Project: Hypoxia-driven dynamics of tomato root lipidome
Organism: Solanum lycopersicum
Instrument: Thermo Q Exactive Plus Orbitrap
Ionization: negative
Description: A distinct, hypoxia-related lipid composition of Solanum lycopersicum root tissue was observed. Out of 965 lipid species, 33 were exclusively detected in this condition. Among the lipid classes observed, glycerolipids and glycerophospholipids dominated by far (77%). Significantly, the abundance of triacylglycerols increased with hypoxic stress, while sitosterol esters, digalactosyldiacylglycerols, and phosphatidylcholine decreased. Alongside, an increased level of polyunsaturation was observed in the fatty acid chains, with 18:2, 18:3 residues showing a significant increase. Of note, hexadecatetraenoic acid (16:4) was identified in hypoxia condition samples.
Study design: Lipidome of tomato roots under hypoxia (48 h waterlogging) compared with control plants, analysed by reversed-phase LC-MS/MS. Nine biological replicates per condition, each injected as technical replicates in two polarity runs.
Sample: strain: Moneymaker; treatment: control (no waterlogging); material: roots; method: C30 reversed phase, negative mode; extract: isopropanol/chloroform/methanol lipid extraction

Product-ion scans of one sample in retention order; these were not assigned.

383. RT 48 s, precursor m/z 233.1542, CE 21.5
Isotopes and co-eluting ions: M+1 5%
61.0494:2 86.9311:2 184.7743:2 188.9416:4 233.1543:100

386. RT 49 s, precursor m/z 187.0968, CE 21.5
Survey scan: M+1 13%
50.0390:5 97.9295:13 98.9378:10 99.9241:8 113.9247:34 114.9330:6 119.8474:5 125.0958:45 142.9279:11 187.0967:100

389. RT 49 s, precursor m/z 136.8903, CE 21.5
70.0554:22 70.0597:14 93.0332:8 93.0444:4 136.8904:100

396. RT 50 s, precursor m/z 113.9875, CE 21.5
68.9942:76 69.9976:79 95.9740:7 97.9298:100 113.9878:14

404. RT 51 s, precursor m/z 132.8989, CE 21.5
100.9320:7 115.9192:100 132.8988:18

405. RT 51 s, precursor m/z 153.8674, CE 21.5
56.0529:4 70.9107:22 94.9234:21 96.9205:8 120.9463:3 121.8952:4 153.8674:100

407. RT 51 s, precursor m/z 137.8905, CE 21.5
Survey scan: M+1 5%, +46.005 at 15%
99.9245:1 109.8958:1 122.8607:1 137.8904:100

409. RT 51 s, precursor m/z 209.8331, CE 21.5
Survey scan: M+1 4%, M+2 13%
92.9264:100 94.9235:65

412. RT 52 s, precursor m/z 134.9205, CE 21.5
99.9241:44 117.9173:100

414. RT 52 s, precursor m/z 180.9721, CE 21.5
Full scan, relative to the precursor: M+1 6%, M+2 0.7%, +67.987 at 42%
112.9842:100

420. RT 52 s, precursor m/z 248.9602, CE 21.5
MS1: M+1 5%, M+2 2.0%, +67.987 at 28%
112.9842:100

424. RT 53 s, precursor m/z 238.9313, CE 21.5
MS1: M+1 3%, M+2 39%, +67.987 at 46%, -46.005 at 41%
102.9553:100 112.9841:10
